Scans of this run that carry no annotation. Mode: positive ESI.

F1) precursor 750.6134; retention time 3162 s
BEGIN PEAKS
x=184.0728 y=100
x=185.0766 y=25
x=186.0772 y=29
x=364.2600 y=14
x=365.2638 y=16
x=366.2672 y=7
x=385.2731 y=41
x=386.2766 y=82
x=387.2797 y=58
x=652.4835 y=5
END PEAKS

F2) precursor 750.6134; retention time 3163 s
BEGIN PEAKS
x=183.9982 y=23
x=186.0214 y=7
x=364.2364 y=65
x=365.2705 y=100
x=366.2542 y=47
x=385.3587 y=22
x=386.2689 y=30
x=387.2935 y=30
x=609.7143 y=12
x=732.6099 y=37
END PEAKS

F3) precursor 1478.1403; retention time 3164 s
BEGIN PEAKS
x=692.6644 y=96
x=693.6275 y=100
x=694.5996 y=23
x=732.6147 y=13
x=784.6663 y=69
x=785.6742 y=88
x=786.6958 y=22
x=798.6577 y=13
x=799.6863 y=19
x=968.8021 y=15
END PEAKS

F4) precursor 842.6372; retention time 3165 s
BEGIN PEAKS
x=184.0387 y=100
x=601.6810 y=15
x=657.7012 y=66
x=686.6144 y=17
x=701.4169 y=14
x=744.4587 y=14
x=755.4863 y=21
x=782.5945 y=20
x=783.5533 y=65
x=824.9017 y=69
END PEAKS

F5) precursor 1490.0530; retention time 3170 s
BEGIN PEAKS
x=364.2635 y=20
x=601.6619 y=100
x=706.6241 y=21
x=732.6030 y=46
x=742.5726 y=80
x=748.6990 y=81
x=758.5809 y=61
x=772.7014 y=21
x=784.6455 y=34
x=964.7635 y=22
END PEAKS

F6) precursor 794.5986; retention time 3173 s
BEGIN PEAKS
x=184.0111 y=100
x=185.0055 y=25
x=186.0232 y=9
x=611.6555 y=17
x=653.6066 y=11
x=696.5531 y=3
x=735.5345 y=86
END PEAKS

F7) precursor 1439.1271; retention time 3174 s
BEGIN PEAKS
x=692.6049 y=98
x=693.6196 y=100
x=694.6840 y=30
x=706.6938 y=10
x=707.6744 y=15
x=746.6046 y=64
x=747.6357 y=78
x=748.7037 y=26
x=761.7373 y=14
x=930.6985 y=16
END PEAKS

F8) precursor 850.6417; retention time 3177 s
BEGIN PEAKS
x=184.1152 y=25
x=262.1284 y=23
x=665.6639 y=86
x=667.7260 y=77
x=752.6592 y=100
x=754.6929 y=32
x=763.6389 y=30
x=768.7126 y=74
x=791.6515 y=85
x=832.7760 y=58
END PEAKS

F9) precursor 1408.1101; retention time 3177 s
BEGIN PEAKS
x=691.9025 y=9
x=692.6138 y=100
x=706.6653 y=11
x=715.9670 y=4
x=716.6287 y=69
x=717.6168 y=4
x=730.6299 y=15
x=875.6815 y=5
x=899.6821 y=10
x=1349.2540 y=5
END PEAKS

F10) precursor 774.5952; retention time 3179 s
BEGIN PEAKS
x=184.0131 y=100
x=185.1027 y=25
x=186.0989 y=8
x=390.3243 y=19
x=589.7267 y=5
x=715.7651 y=3
x=756.6823 y=3
x=760.2053 y=2
END PEAKS

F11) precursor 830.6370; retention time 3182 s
BEGIN PEAKS
x=184.0751 y=51
x=381.0005 y=13
x=455.8141 y=15
x=519.3777 y=16
x=520.3945 y=36
x=534.0801 y=69
x=535.2880 y=50
x=602.4440 y=18
x=647.6678 y=35
x=771.5640 y=100
END PEAKS

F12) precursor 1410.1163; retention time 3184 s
BEGIN PEAKS
x=692.6417 y=100
x=693.6523 y=58
x=694.6461 y=12
x=706.6394 y=13
x=716.6979 y=31
x=717.6763 y=39
x=718.6538 y=56
x=731.6362 y=6
x=732.6674 y=9
x=901.8479 y=6
END PEAKS

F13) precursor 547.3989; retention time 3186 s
BEGIN PEAKS
x=265.3313 y=60
x=305.0534 y=100
x=309.1631 y=93
x=365.8013 y=47
x=433.6989 y=33
x=537.2498 y=81
END PEAKS

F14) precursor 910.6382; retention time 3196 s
BEGIN PEAKS
x=283.1375 y=80
x=502.4054 y=27
x=585.1960 y=55
x=630.4484 y=38
x=692.7456 y=46
x=725.7141 y=33
x=795.5751 y=26
x=823.2349 y=31
x=850.8076 y=100
x=851.8130 y=52
END PEAKS

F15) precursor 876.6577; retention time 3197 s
BEGIN PEAKS
x=592.4089 y=22
x=605.6609 y=100
x=691.7529 y=61
x=692.5082 y=21
x=731.5457 y=18
x=794.5691 y=85
x=816.4961 y=20
x=817.6837 y=96
x=829.5627 y=18
x=859.0007 y=37
END PEAKS

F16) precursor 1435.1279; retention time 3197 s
BEGIN PEAKS
x=692.6346 y=5
x=693.6858 y=4
x=716.6548 y=14
x=717.8447 y=20
x=718.6933 y=100
x=719.6526 y=26
x=720.6464 y=5
x=732.6447 y=17
x=901.7365 y=8
x=1377.2083 y=4
END PEAKS

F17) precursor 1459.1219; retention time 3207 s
BEGIN PEAKS
x=692.6113 y=40
x=693.6622 y=18
x=718.6600 y=100
x=732.7283 y=12
x=742.6404 y=71
x=743.6479 y=10
x=756.6361 y=12
x=766.6687 y=15
x=767.6735 y=17
x=768.6743 y=25
END PEAKS

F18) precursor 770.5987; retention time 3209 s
BEGIN PEAKS
x=184.0996 y=100
x=185.1247 y=15
x=186.2025 y=7
x=487.3242 y=5
x=505.3820 y=3
x=629.1908 y=7
x=711.5487 y=19
x=727.6035 y=41
x=728.5641 y=7
x=753.0204 y=3
END PEAKS

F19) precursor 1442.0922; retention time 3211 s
BEGIN PEAKS
x=718.6975 y=29
x=719.7056 y=35
x=720.7112 y=100
x=721.6480 y=74
x=722.7504 y=66
x=734.7889 y=19
x=762.7676 y=12
x=768.7764 y=24
x=1083.1848 y=17
x=1095.4646 y=13
END PEAKS

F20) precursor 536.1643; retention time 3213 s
BEGIN PEAKS
x=149.0447 y=57
x=167.0552 y=14
x=221.0841 y=12
x=223.0633 y=11
x=281.0507 y=75
x=299.0613 y=100
x=341.0172 y=9
x=344.9762 y=23
x=359.0280 y=16
x=415.0364 y=49
END PEAKS

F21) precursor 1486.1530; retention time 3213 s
BEGIN PEAKS
x=718.6553 y=87
x=719.6489 y=14
x=732.7360 y=10
x=742.6027 y=6
x=766.6998 y=6
x=767.6471 y=9
x=768.6715 y=100
x=769.6472 y=7
x=782.6898 y=16
x=1427.0952 y=6
END PEAKS

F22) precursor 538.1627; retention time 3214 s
BEGIN PEAKS
x=149.0447 y=100
x=151.0414 y=25
x=167.0551 y=23
x=281.0507 y=54
x=282.0512 y=23
x=283.0479 y=58
x=299.0613 y=72
x=300.0618 y=34
x=301.0587 y=87
x=346.9734 y=43
END PEAKS

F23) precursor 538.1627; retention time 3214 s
BEGIN PEAKS
x=281.0279 y=8
x=282.0579 y=5
x=283.0592 y=11
x=504.2349 y=4
x=505.1573 y=36
x=520.2952 y=11
x=521.1534 y=100
END PEAKS

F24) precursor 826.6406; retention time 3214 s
BEGIN PEAKS
x=184.1177 y=100
x=365.8209 y=25
x=535.4227 y=43
x=627.7291 y=53
x=641.5042 y=45
x=643.4434 y=39
x=685.4329 y=31
x=741.7881 y=34
x=767.9381 y=39
x=808.8584 y=84
END PEAKS

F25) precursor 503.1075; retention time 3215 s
BEGIN PEAKS
x=149.0446 y=100
x=167.0552 y=24
x=221.0839 y=20
x=281.0507 y=52
x=299.0612 y=70
x=326.9648 y=8
x=341.0174 y=10
x=344.9763 y=44
x=359.0282 y=17
x=415.0365 y=38
END PEAKS

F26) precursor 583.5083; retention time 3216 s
BEGIN PEAKS
x=239.1394 y=39
x=259.0885 y=26
x=269.2254 y=36
x=277.2499 y=46
x=279.3319 y=100
x=285.2962 y=75
x=287.1105 y=31
x=347.3671 y=24
x=429.8278 y=29
x=445.4529 y=40
END PEAKS

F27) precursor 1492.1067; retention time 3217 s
BEGIN PEAKS
x=627.6626 y=24
x=718.6359 y=79
x=719.6282 y=100
x=720.7103 y=16
x=732.5430 y=19
x=734.6185 y=28
x=758.6830 y=28
x=768.6616 y=29
x=772.5718 y=65
x=773.6075 y=60
END PEAKS

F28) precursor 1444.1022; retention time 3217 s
BEGIN PEAKS
x=667.7632 y=9
x=718.6410 y=100
x=719.5245 y=80
x=720.5826 y=34
x=766.7014 y=16
x=1058.6125 y=34
x=1128.0261 y=23
x=1172.4519 y=9
x=1318.0139 y=9
x=1426.4077 y=21
END PEAKS

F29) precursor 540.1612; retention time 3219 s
BEGIN PEAKS
x=149.0447 y=73
x=151.0414 y=56
x=283.0477 y=82
x=285.0450 y=32
x=299.0612 y=28
x=301.0587 y=100
x=302.0597 y=35
x=303.0554 y=49
x=346.9736 y=31
x=419.0322 y=60
END PEAKS

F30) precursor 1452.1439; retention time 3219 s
BEGIN PEAKS
x=718.6394 y=100
x=719.6359 y=41
x=732.6434 y=10
x=733.8907 y=9
x=734.6729 y=62
x=735.6390 y=29
x=748.6673 y=15
x=749.7111 y=5
x=901.7421 y=6
x=917.6921 y=9
END PEAKS

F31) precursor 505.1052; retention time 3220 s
BEGIN PEAKS
x=149.0445 y=100
x=151.0412 y=24
x=167.0553 y=26
x=281.0500 y=24
x=283.0477 y=35
x=299.0610 y=45
x=301.0585 y=42
x=346.9731 y=45
x=361.0226 y=20
x=417.0339 y=39
END PEAKS

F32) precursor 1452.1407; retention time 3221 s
BEGIN PEAKS
x=692.6893 y=3
x=718.6166 y=100
x=732.6331 y=13
x=734.6112 y=54
x=735.5435 y=3
x=748.6727 y=15
x=760.7198 y=3
x=901.7168 y=4
x=917.7651 y=7
x=1393.2078 y=6
END PEAKS

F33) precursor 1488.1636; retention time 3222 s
BEGIN PEAKS
x=718.6461 y=72
x=719.6289 y=76
x=720.6515 y=14
x=733.6930 y=12
x=744.6719 y=15
x=768.6503 y=75
x=769.6539 y=100
x=770.6620 y=19
x=782.6650 y=12
x=783.6608 y=17
END PEAKS

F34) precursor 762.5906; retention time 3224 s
BEGIN PEAKS
x=183.9991 y=100
x=184.9992 y=28
x=186.0257 y=11
x=719.6105 y=3
END PEAKS

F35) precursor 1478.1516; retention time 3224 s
BEGIN PEAKS
x=718.6530 y=100
x=732.6713 y=11
x=734.6396 y=24
x=735.6720 y=9
x=743.6537 y=11
x=744.6527 y=31
x=760.6499 y=68
x=774.6876 y=12
x=943.6595 y=10
x=1419.1831 y=8
END PEAKS

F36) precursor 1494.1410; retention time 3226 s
BEGIN PEAKS
x=734.6277 y=94
x=735.4838 y=4
x=748.6655 y=15
x=760.6469 y=100
x=761.5677 y=4
x=774.6830 y=15
x=917.7072 y=7
x=943.8397 y=5
x=1435.2014 y=5
END PEAKS

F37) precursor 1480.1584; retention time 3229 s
BEGIN PEAKS
x=718.6566 y=93
x=719.6446 y=100
x=720.6297 y=20
x=734.6942 y=16
x=735.6572 y=16
x=744.6290 y=24
x=745.6567 y=27
x=760.6661 y=58
x=761.6997 y=68
x=775.6430 y=15
END PEAKS

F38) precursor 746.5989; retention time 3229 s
BEGIN PEAKS
x=184.0139 y=100
x=185.0043 y=20
x=186.0368 y=7
x=386.3576 y=4
x=481.2434 y=3
x=605.5050 y=17
x=623.6204 y=7
x=703.5022 y=76
x=704.5507 y=3
END PEAKS

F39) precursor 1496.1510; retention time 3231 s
BEGIN PEAKS
x=734.6504 y=79
x=735.6315 y=88
x=736.6398 y=18
x=748.6605 y=13
x=749.6811 y=15
x=760.6638 y=84
x=761.6356 y=100
x=762.6454 y=21
x=774.6779 y=13
x=775.6808 y=15
END PEAKS

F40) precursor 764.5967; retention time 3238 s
BEGIN PEAKS
x=124.9997 y=3
x=184.0730 y=100
x=185.0767 y=42
x=186.0774 y=44
x=187.0810 y=10
END PEAKS

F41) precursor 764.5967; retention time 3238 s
BEGIN PEAKS
x=184.0616 y=100
x=185.1046 y=48
x=185.9645 y=61
x=187.0768 y=27
x=525.3579 y=7
x=666.8018 y=13
x=667.5721 y=19
x=705.5862 y=81
x=706.6863 y=6
x=721.6340 y=12
END PEAKS

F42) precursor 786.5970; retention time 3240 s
BEGIN PEAKS
x=184.0426 y=100
x=195.0007 y=6
x=423.2649 y=8
x=503.1955 y=10
x=546.3345 y=8
x=603.0197 y=5
x=657.9524 y=17
x=663.7821 y=21
x=727.6736 y=72
x=770.6947 y=5
END PEAKS

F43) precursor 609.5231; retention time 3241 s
BEGIN PEAKS
x=171.1590 y=11
x=185.0667 y=12
x=213.2592 y=19
x=217.2201 y=11
x=243.2058 y=11
x=269.1936 y=13
x=279.3040 y=100
x=303.2892 y=12
x=517.5626 y=16
x=591.6428 y=35
END PEAKS

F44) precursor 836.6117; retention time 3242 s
BEGIN PEAKS
x=184.1414 y=100
x=308.1765 y=23
x=646.4563 y=5
x=651.7803 y=15
x=691.4415 y=17
x=777.7104 y=17
END PEAKS

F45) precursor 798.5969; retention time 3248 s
BEGIN PEAKS
x=184.0430 y=43
x=186.1753 y=4
x=198.0373 y=3
x=387.3615 y=4
x=414.3906 y=2
x=505.4655 y=3
x=542.2456 y=4
x=615.5769 y=2
x=739.5582 y=100
x=740.7316 y=12
END PEAKS

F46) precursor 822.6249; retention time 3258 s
BEGIN PEAKS
x=183.9750 y=9
x=185.2280 y=2
x=383.3033 y=2
x=552.4300 y=3
x=566.3625 y=7
x=585.6027 y=3
x=639.4927 y=100
x=640.5449 y=3
x=723.3949 y=3
x=763.4650 y=24
END PEAKS

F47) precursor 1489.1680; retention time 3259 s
BEGIN PEAKS
x=718.6077 y=16
x=719.6974 y=20
x=730.6206 y=77
x=744.6526 y=100
x=745.6592 y=75
x=758.6552 y=18
x=760.5916 y=75
x=770.7246 y=19
x=771.7500 y=28
x=774.7656 y=13
END PEAKS

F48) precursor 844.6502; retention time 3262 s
BEGIN PEAKS
x=183.9573 y=12
x=464.4175 y=20
x=479.7911 y=24
x=556.4553 y=14
x=742.4199 y=10
x=784.6000 y=19
x=785.6930 y=100
x=827.7910 y=16
x=835.2107 y=33
x=840.5237 y=19
END PEAKS

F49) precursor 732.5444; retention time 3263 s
BEGIN PEAKS
x=184.1508 y=12
x=266.2845 y=67
x=292.3415 y=100
x=344.3495 y=11
x=435.4463 y=13
x=479.9584 y=8
x=578.6785 y=10
x=607.5586 y=8
x=612.5697 y=14
x=689.7751 y=11
END PEAKS

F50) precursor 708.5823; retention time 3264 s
BEGIN PEAKS
x=146.9813 y=4
x=184.0730 y=100
x=185.0766 y=27
x=186.0774 y=12
x=266.2843 y=2
x=267.2866 y=2
x=292.2995 y=19
x=562.5260 y=3
x=584.5088 y=2
END PEAKS

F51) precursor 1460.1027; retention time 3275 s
BEGIN PEAKS
x=124.9991 y=10
x=184.0729 y=100
x=1183.9056 y=8
x=1194.9108 y=6
x=1231.6326 y=7
x=1232.4204 y=6
x=1262.8484 y=6
x=1268.3221 y=7
x=1297.8866 y=22
x=1352.2202 y=7
END PEAKS

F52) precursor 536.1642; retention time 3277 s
BEGIN PEAKS
x=149.0447 y=59
x=167.0551 y=14
x=221.0840 y=12
x=223.0631 y=10
x=281.0507 y=75
x=299.0612 y=100
x=341.0172 y=10
x=344.9761 y=26
x=359.0279 y=16
x=415.0361 y=42
END PEAKS

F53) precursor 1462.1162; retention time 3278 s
BEGIN PEAKS
x=717.2010 y=7
x=718.8325 y=12
x=742.6913 y=21
x=744.9111 y=62
x=745.5951 y=19
x=759.1492 y=6
x=762.9662 y=22
x=885.6710 y=100
x=939.8257 y=5
x=1191.8267 y=6
END PEAKS

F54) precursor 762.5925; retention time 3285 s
BEGIN PEAKS
x=184.0335 y=100
x=184.9905 y=30
x=185.9939 y=10
x=378.2407 y=13
x=385.3178 y=4
x=744.6484 y=3
END PEAKS

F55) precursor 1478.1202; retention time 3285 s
BEGIN PEAKS
x=692.6962 y=21
x=718.6298 y=91
x=732.6300 y=9
x=744.7594 y=10
x=760.6302 y=100
x=774.6799 y=11
x=786.6676 y=16
x=800.6189 y=4
x=943.8062 y=12
x=1419.0458 y=4
END PEAKS

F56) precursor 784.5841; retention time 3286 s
BEGIN PEAKS
x=184.0565 y=20
x=400.3282 y=3
x=522.6183 y=5
x=600.3836 y=3
x=601.5123 y=6
x=660.7013 y=6
x=723.8699 y=11
x=724.6687 y=23
x=725.6461 y=100
x=741.5371 y=3
END PEAKS

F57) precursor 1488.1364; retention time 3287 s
BEGIN PEAKS
x=523.1989 y=22
x=693.5374 y=32
x=718.8083 y=97
x=744.8452 y=93
x=758.7076 y=81
x=770.8699 y=100
x=771.9532 y=29
x=885.6350 y=23
x=902.6094 y=24
x=1429.2690 y=30
END PEAKS

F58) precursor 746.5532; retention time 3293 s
BEGIN PEAKS
x=184.0366 y=100
x=185.0540 y=17
x=481.6908 y=5
x=487.3341 y=6
x=488.6861 y=3
x=508.3579 y=2
x=604.6600 y=12
x=605.6121 y=16
END PEAKS

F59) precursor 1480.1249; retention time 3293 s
BEGIN PEAKS
x=692.5460 y=19
x=693.6072 y=27
x=718.5941 y=80
x=719.6260 y=100
x=720.6136 y=21
x=760.6232 y=50
x=761.6622 y=70
x=762.6863 y=18
x=786.7213 y=17
x=787.7706 y=20
END PEAKS

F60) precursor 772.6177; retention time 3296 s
BEGIN PEAKS
x=183.9897 y=100
x=185.0489 y=28
x=186.0629 y=11
x=504.3955 y=2
x=649.5654 y=2
x=673.3518 y=3
x=675.7125 y=3
x=713.6714 y=4
x=729.5945 y=31
END PEAKS

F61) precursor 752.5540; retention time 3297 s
BEGIN PEAKS
x=365.3629 y=16
x=604.5487 y=15
x=627.6768 y=100
x=628.7968 y=9
x=629.6921 y=32
x=654.5183 y=32
x=694.5535 y=9
END PEAKS

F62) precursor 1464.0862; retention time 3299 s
BEGIN PEAKS
x=692.6744 y=24
x=718.7707 y=66
x=719.6643 y=71
x=720.6431 y=28
x=732.6018 y=31
x=744.6220 y=83
x=745.6652 y=100
x=759.8333 y=43
x=760.6790 y=57
x=943.5566 y=25
END PEAKS

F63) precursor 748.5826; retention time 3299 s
BEGIN PEAKS
x=184.1570 y=100
x=185.0923 y=8
x=364.3338 y=10
x=426.3238 y=8
x=492.4307 y=6
x=625.6416 y=76
x=650.9242 y=8
x=689.5078 y=6
x=704.6785 y=6
x=742.7095 y=9
END PEAKS

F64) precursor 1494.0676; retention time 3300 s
BEGIN PEAKS
x=706.8398 y=8
x=707.7109 y=16
x=732.7487 y=19
x=733.7231 y=28
x=734.6429 y=86
x=735.7382 y=16
x=748.6976 y=8
x=760.6258 y=100
x=761.7007 y=38
x=774.9860 y=18
END PEAKS

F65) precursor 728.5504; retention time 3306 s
BEGIN PEAKS
x=95.0856 y=9
x=146.9817 y=13
x=184.0728 y=17
x=338.2785 y=9
x=363.2890 y=49
x=364.2919 y=100
x=365.2946 y=71
x=523.5088 y=16
x=587.5411 y=12
x=669.4838 y=31
END PEAKS

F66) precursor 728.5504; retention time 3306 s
BEGIN PEAKS
x=587.4855 y=27
x=609.8832 y=46
x=669.7990 y=100
END PEAKS

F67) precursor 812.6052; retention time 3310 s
BEGIN PEAKS
x=183.9829 y=100
x=184.9856 y=19
x=186.0362 y=8
x=207.9681 y=7
x=627.6649 y=15
x=631.7911 y=7
x=632.7578 y=17
x=650.6808 y=8
x=725.5834 y=10
x=753.5847 y=14
END PEAKS

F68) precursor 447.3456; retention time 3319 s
BEGIN PEAKS
x=99.0960 y=10
x=141.0726 y=19
x=288.0984 y=21
x=289.1644 y=100
x=289.8144 y=8
x=295.1490 y=4
x=307.2771 y=28
x=431.1732 y=17
END PEAKS

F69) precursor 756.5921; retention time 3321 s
BEGIN PEAKS
x=184.1008 y=100
x=490.3333 y=9
x=502.3708 y=16
x=611.8164 y=16
x=633.6458 y=28
x=697.4614 y=52
x=713.6232 y=10
x=738.7286 y=22
x=741.0549 y=56
x=748.2279 y=14
END PEAKS

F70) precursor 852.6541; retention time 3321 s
BEGIN PEAKS
x=106.8980 y=3
x=184.0730 y=100
x=229.1431 y=8
x=283.2621 y=11
x=311.2942 y=11
x=491.2390 y=5
x=492.2498 y=4
x=667.4647 y=7
x=669.4564 y=8
x=669.5829 y=5
END PEAKS

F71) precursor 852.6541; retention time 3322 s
BEGIN PEAKS
x=492.2583 y=32
x=511.2539 y=100
x=512.1991 y=75
x=542.8079 y=22
x=565.3901 y=27
x=568.4431 y=28
x=596.5166 y=22
x=667.3849 y=23
x=669.5809 y=30
x=793.6283 y=84
END PEAKS

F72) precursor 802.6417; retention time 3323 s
BEGIN PEAKS
x=184.0705 y=100
x=198.1477 y=16
x=199.0082 y=11
x=464.5183 y=32
x=503.8131 y=13
x=543.5756 y=17
x=661.4647 y=14
x=679.7816 y=18
x=760.7150 y=24
x=784.7728 y=61
END PEAKS

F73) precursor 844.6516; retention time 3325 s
BEGIN PEAKS
x=183.9731 y=100
x=435.4283 y=15
x=659.7827 y=25
x=703.7251 y=44
x=730.4583 y=16
x=785.4813 y=61
x=786.7548 y=25
x=788.2899 y=26
x=799.0936 y=14
x=826.7551 y=41
END PEAKS

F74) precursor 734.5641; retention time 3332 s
BEGIN PEAKS
x=184.1075 y=100
x=185.1989 y=7
x=186.1241 y=8
x=266.2989 y=9
x=394.2581 y=8
x=468.3229 y=6
x=580.6497 y=7
x=588.7816 y=8
x=611.8809 y=8
x=720.7279 y=10
END PEAKS

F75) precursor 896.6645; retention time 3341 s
BEGIN PEAKS
x=184.0388 y=81
x=464.4745 y=65
x=492.2885 y=45
x=504.5082 y=87
x=586.4518 y=53
x=683.4255 y=45
x=836.5487 y=60
x=837.8790 y=100
x=850.7227 y=42
x=878.7050 y=39
END PEAKS

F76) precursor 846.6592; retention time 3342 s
BEGIN PEAKS
x=184.1329 y=100
x=286.1658 y=7
x=325.3500 y=9
x=590.5154 y=8
x=663.6781 y=23
x=664.4755 y=9
x=692.2659 y=8
x=787.8160 y=8
x=829.1338 y=13
x=830.8623 y=9
END PEAKS

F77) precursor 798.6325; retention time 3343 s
BEGIN PEAKS
x=183.9895 y=66
x=185.1281 y=12
x=615.6935 y=10
x=656.7659 y=32
x=657.7325 y=22
x=675.6853 y=10
x=738.8706 y=21
x=739.7135 y=100
x=755.7772 y=48
x=780.9813 y=38
END PEAKS

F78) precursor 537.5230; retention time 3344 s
BEGIN PEAKS
x=95.0855 y=4
x=239.2362 y=3
x=281.2949 y=30
x=282.2787 y=100
x=297.2781 y=3
x=299.0612 y=3
x=299.3052 y=46
x=300.0600 y=3
x=416.0362 y=3
x=537.5248 y=11
END PEAKS

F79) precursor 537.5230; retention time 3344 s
BEGIN PEAKS
x=99.1038 y=16
x=111.1096 y=6
x=127.1535 y=21
x=169.1653 y=13
x=225.2209 y=48
x=263.3118 y=19
x=281.3064 y=100
x=299.3606 y=10
x=335.6981 y=5
x=535.4036 y=4
END PEAKS

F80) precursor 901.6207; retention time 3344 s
BEGIN PEAKS
x=184.0730 y=1
x=264.2677 y=1
x=739.5691 y=18
x=740.5729 y=2
x=901.6219 y=100
END PEAKS

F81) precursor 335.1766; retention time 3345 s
BEGIN PEAKS
x=199.1970 y=7
x=205.0839 y=3
x=213.2135 y=9
x=223.0759 y=21
x=243.1953 y=14
x=255.2258 y=2
x=271.2289 y=34
x=277.2785 y=3
x=279.1468 y=100
END PEAKS

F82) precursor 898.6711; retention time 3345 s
BEGIN PEAKS
x=307.8860 y=40
x=560.4818 y=24
x=584.6420 y=24
x=740.6564 y=16
x=817.9673 y=95
x=838.6781 y=100
x=855.4722 y=35
x=880.3934 y=34
x=881.5933 y=18
x=885.9884 y=34
END PEAKS

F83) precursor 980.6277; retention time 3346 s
BEGIN PEAKS
x=517.4535 y=23
x=654.5883 y=36
x=741.3740 y=32
x=797.3234 y=66
x=834.8635 y=49
x=912.2043 y=46
x=917.6267 y=30
x=944.7874 y=36
x=962.7372 y=100
x=963.6051 y=85
END PEAKS

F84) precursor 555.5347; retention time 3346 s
BEGIN PEAKS
x=125.1570 y=24
x=291.0599 y=22
x=496.4096 y=73
x=499.1783 y=19
x=522.0280 y=15
x=537.5627 y=100
END PEAKS

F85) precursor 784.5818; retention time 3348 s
BEGIN PEAKS
x=184.0092 y=50
x=504.4346 y=4
x=528.6345 y=4
x=545.4941 y=10
x=601.7001 y=10
x=667.2070 y=5
x=724.5461 y=10
x=725.5275 y=100
x=726.6284 y=9
x=766.7688 y=3
END PEAKS

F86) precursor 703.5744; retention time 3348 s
BEGIN PEAKS
x=184.0443 y=100
x=262.1088 y=16
x=351.0856 y=38
x=377.2774 y=16
x=503.4123 y=15
x=577.4799 y=34
x=643.4211 y=16
x=644.7416 y=21
x=661.3656 y=10
x=683.2665 y=16
END PEAKS

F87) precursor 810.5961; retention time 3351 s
BEGIN PEAKS
x=184.0083 y=28
x=506.3033 y=2
x=609.5353 y=2
x=626.7042 y=6
x=627.6792 y=9
x=628.3398 y=2
x=630.7709 y=7
x=676.5599 y=2
x=750.7101 y=10
x=751.6246 y=100
END PEAKS

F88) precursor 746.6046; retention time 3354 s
BEGIN PEAKS
x=184.0413 y=99
x=185.0537 y=14
x=186.0340 y=6
x=505.4675 y=2
x=603.6158 y=9
x=604.6190 y=20
x=605.6249 y=100
END PEAKS

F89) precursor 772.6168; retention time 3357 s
BEGIN PEAKS
x=184.0013 y=100
x=185.1916 y=14
x=185.9654 y=6
x=470.8704 y=20
x=490.3096 y=4
x=589.3647 y=4
x=626.7179 y=4
x=674.5262 y=4
x=754.7551 y=3
END PEAKS

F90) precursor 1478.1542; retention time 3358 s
BEGIN PEAKS
x=718.6215 y=92
x=732.6614 y=25
x=733.6807 y=10
x=734.6450 y=7
x=744.7138 y=11
x=745.7296 y=9
x=758.6639 y=13
x=759.6768 y=15
x=760.6619 y=100
x=774.5931 y=15
END PEAKS

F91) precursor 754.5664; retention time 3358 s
BEGIN PEAKS
x=146.9816 y=11
x=184.0729 y=15
x=364.2626 y=13
x=365.2644 y=18
x=389.3044 y=53
x=390.3075 y=100
x=391.3106 y=73
x=549.5223 y=9
x=695.4982 y=38
x=754.5703 y=11
END PEAKS

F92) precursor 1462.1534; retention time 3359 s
BEGIN PEAKS
x=718.6513 y=91
x=732.6558 y=12
x=744.6594 y=100
x=758.6729 y=16
x=901.8167 y=7
x=927.7937 y=8
x=1403.1700 y=6
END PEAKS

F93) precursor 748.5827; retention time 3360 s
BEGIN PEAKS
x=184.0072 y=100
x=184.9863 y=14
x=185.9967 y=9
x=364.2428 y=5
x=385.3029 y=2
x=607.5763 y=5
x=705.5259 y=17
END PEAKS

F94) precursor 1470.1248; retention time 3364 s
BEGIN PEAKS
x=577.7214 y=27
x=603.5754 y=69
x=604.6418 y=40
x=718.6547 y=100
x=719.6566 y=68
x=720.7744 y=33
x=721.7824 y=42
x=726.5151 y=27
x=744.5292 y=92
x=750.7543 y=26
END PEAKS

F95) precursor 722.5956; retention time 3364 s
BEGIN PEAKS
x=124.9996 y=2
x=184.0729 y=100
x=185.0765 y=25
x=186.0774 y=10
END PEAKS

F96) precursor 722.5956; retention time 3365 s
BEGIN PEAKS
x=183.9771 y=100
x=185.0588 y=36
x=186.0348 y=15
END PEAKS

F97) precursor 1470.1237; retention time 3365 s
BEGIN PEAKS
x=577.6708 y=21
x=603.6417 y=67
x=718.5940 y=100
x=720.6177 y=23
x=721.7822 y=45
x=722.6768 y=34
x=744.6805 y=84
x=748.7318 y=19
x=749.8192 y=32
x=752.6604 y=31
END PEAKS

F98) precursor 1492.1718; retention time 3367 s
BEGIN PEAKS
x=718.6023 y=44
x=720.6237 y=20
x=744.6970 y=50
x=745.6719 y=79
x=746.6691 y=100
x=747.6451 y=62
x=748.6217 y=23
x=760.6239 y=19
x=771.6572 y=23
x=774.5798 y=48
END PEAKS

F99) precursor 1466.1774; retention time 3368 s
BEGIN PEAKS
x=720.6855 y=88
x=721.6719 y=100
x=722.6474 y=23
x=734.6641 y=11
x=735.6848 y=11
x=744.6724 y=48
x=745.6617 y=64
x=746.6419 y=32
x=758.7263 y=12
x=759.6844 y=12
END PEAKS

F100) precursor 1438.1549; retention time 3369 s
BEGIN PEAKS
x=718.6252 y=88
x=719.6483 y=30
x=720.6403 y=100
x=732.5868 y=14
x=733.6007 y=6
x=734.6745 y=9
x=901.8295 y=6
x=902.7974 y=4
x=903.7463 y=4
x=1379.2666 y=4
END PEAKS

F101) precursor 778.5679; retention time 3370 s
BEGIN PEAKS
x=385.2374 y=18
x=386.3175 y=36
x=387.3043 y=21
x=389.3518 y=37
x=390.2604 y=100
x=392.2850 y=64
x=393.3204 y=93
x=394.3033 y=55
x=637.6643 y=6
x=760.6300 y=58
END PEAKS

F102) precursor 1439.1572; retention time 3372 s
BEGIN PEAKS
x=718.6522 y=11
x=719.6919 y=14
x=720.6646 y=100
x=721.6624 y=21
x=722.6451 y=5
x=733.7136 y=3
x=734.7073 y=15
x=735.7711 y=3
x=903.7200 y=7
x=1381.2001 y=3
END PEAKS

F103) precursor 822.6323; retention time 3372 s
BEGIN PEAKS
x=184.0167 y=100
x=185.0462 y=9
x=639.5724 y=13
x=763.6016 y=56
END PEAKS

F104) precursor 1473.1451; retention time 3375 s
BEGIN PEAKS
x=629.8082 y=57
x=630.7359 y=56
x=720.7621 y=39
x=721.9067 y=44
x=770.6003 y=100
x=1099.6980 y=28
x=1112.2483 y=86
x=1112.9475 y=33
x=1113.6155 y=36
x=1114.7571 y=20
END PEAKS

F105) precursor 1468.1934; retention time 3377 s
BEGIN PEAKS
x=720.7141 y=78
x=721.6731 y=97
x=722.6732 y=28
x=734.7616 y=13
x=735.7189 y=14
x=746.7000 y=92
x=747.6762 y=100
x=748.6867 y=22
x=760.7233 y=14
x=761.7559 y=17
END PEAKS

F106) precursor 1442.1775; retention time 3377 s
BEGIN PEAKS
x=720.7122 y=94
x=721.6733 y=100
x=722.6654 y=24
x=734.6981 y=14
x=735.7164 y=18
x=736.7114 y=4
x=903.6899 y=8
x=904.7642 y=10
x=1382.1897 y=6
x=1383.2305 y=3
END PEAKS

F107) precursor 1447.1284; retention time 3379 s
BEGIN PEAKS
x=364.4400 y=15
x=603.8582 y=21
x=604.5941 y=56
x=704.7877 y=17
x=722.9249 y=8
x=742.5620 y=20
x=744.7289 y=29
x=745.7699 y=54
x=746.7312 y=100
x=927.8394 y=25
END PEAKS

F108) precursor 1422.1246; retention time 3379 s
BEGIN PEAKS
x=517.8373 y=3
x=565.5782 y=13
x=578.5324 y=24
x=579.5603 y=10
x=604.7938 y=12
x=704.6021 y=11
x=720.7330 y=100
x=806.8083 y=4
x=1405.1901 y=12
END PEAKS

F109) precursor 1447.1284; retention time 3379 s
BEGIN PEAKS
x=603.5280 y=66
x=604.6788 y=86
x=630.7324 y=26
x=703.6222 y=62
x=724.7231 y=21
x=744.5082 y=100
x=745.7238 y=49
x=758.7208 y=21
x=910.6350 y=18
x=1403.1874 y=23
END PEAKS

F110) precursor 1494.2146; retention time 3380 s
BEGIN PEAKS
x=720.6616 y=11
x=746.6828 y=85
x=747.6534 y=100
x=748.6697 y=37
x=760.7067 y=14
x=761.6893 y=17
x=774.6781 y=8
x=929.6844 y=6
x=930.7424 y=12
x=1434.2064 y=6
END PEAKS

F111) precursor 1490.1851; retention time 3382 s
BEGIN PEAKS
x=720.6633 y=29
x=744.6683 y=75
x=745.6686 y=27
x=746.7015 y=100
x=758.6875 y=12
x=760.6917 y=11
x=770.6323 y=22
x=927.6919 y=8
x=929.7788 y=4
x=1431.2316 y=8
END PEAKS

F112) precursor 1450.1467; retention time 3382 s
BEGIN PEAKS
x=703.8276 y=19
x=706.7520 y=50
x=718.8117 y=100
x=720.7185 y=56
x=730.7393 y=34
x=732.7037 y=42
x=746.7983 y=47
x=747.8207 y=69
x=748.7697 y=41
x=931.1244 y=19
END PEAKS

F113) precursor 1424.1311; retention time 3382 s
BEGIN PEAKS
x=341.1708 y=33
x=690.6494 y=19
x=704.6134 y=70
x=720.8130 y=76
x=721.6321 y=100
x=732.7418 y=32
x=746.1068 y=14
x=904.6281 y=14
x=1078.9330 y=35
x=1365.4021 y=19
END PEAKS

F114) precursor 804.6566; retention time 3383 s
BEGIN PEAKS
x=101.0672 y=4
x=125.0011 y=7
x=184.0727 y=100
x=185.0769 y=13
x=186.0778 y=16
x=207.2246 y=5
x=215.7727 y=4
x=442.4042 y=5
x=618.8077 y=5
x=699.7212 y=5
END PEAKS

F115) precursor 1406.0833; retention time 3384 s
BEGIN PEAKS
x=339.3452 y=10
x=364.3183 y=53
x=365.3357 y=17
x=562.5833 y=11
x=563.7397 y=19
x=702.5638 y=79
x=703.5881 y=100
x=704.6853 y=78
x=926.0211 y=20
x=926.9966 y=36
END PEAKS

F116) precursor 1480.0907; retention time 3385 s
BEGIN PEAKS
x=720.6542 y=100
x=721.7386 y=22
x=732.7090 y=22
x=733.7307 y=27
x=734.7607 y=24
x=746.7258 y=47
x=747.7499 y=28
x=758.7299 y=20
x=759.7368 y=22
x=760.6515 y=81
END PEAKS

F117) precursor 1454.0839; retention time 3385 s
BEGIN PEAKS
x=707.5677 y=14
x=720.6515 y=100
x=721.6736 y=54
x=722.7867 y=11
x=732.6887 y=28
x=733.6692 y=26
x=734.6448 y=24
x=735.6545 y=14
x=746.6620 y=23
x=747.6762 y=20
END PEAKS

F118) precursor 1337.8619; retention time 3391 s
BEGIN PEAKS
x=423.9362 y=23
x=566.7983 y=10
x=1000.3098 y=49
x=1251.4165 y=100
x=1319.9268 y=25
END PEAKS

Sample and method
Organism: Homo sapiens
Instrument: LTQ Orbitrap Velos
Run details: method: lipidomics LC-MS/MS, positive mode, C18 column, LTQ Orbitrap Velos; extract: MPLEx chloroform/methanol, organic phase (lipids); material: cultured lung cells, lipid extract; time: 12 h; treatment: mock infection; strain: Calu-3
Data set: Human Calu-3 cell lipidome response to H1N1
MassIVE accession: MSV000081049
